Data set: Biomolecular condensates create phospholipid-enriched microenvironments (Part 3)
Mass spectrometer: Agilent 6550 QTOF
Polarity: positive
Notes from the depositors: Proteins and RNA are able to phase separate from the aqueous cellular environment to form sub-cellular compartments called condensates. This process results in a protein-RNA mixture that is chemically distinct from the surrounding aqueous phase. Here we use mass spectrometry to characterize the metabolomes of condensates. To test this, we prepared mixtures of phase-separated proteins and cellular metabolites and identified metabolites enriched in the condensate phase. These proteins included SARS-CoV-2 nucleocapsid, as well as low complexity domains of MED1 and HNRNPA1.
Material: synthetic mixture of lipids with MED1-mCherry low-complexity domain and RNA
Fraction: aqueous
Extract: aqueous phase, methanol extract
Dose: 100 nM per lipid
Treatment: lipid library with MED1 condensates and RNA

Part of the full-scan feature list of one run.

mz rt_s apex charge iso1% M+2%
243.169 1544 9.7e3 - - -
344.216 1544 8.7e3 - - -
300.165 1544 7.0e3 - - -
274.199 1545 9.7e3 - - -
150.023 1545 7.6e3 - - -
268.123 1545 6.6e3 - - -
347.176 1546 3.2e4 - - -
250.183 1546 1.0e4 - - -
139.107 1546 7.4e3 - - -
297.274 1546 7.2e3 - - -
99.076 1546 7.1e3 - - -
349.013 1546 6.9e3 - - -
149.091 1546 6.2e3 - - -
333.162 1547 2.8e4 - - -
210.188 1547 2.3e4 - - -
123.039 1547 1.8e4 - - -
289.243 1547 1.6e4 - - -
270.170 1547 1.3e4 - - -
211.164 1547 1.3e4 - - -
218.135 1547 7.3e3 - - -
224.124 1548 3.4e4 - - -
205.154 1548 2.5e4 - - -
205.081 1548 2.3e4 - - -
279.263 1548 1.5e4 - - -
253.241 1548 1.0e4 - - -
190.102 1548 1.0e4 - - -
278.258 1548 1.0e4 - - -
268.157 1548 9.5e3 - - -
210.152 1548 8.7e3 - - -
280.253 1548 7.9e3 - - -
153.123 1548 7.8e3 - - -
300.161 1548 7.8e3 - - -
243.190 1548 6.7e3 - - -
267.262 1548 6.5e3 - - -
265.248 1549 3.8e4 - - -
138.087 1549 2.6e4 - - -
247.125 1549 2.5e4 - - -
259.193 1549 2.0e4 - - -
153.086 1549 1.9e4 - - -
314.091 1549 1.5e4 - - -
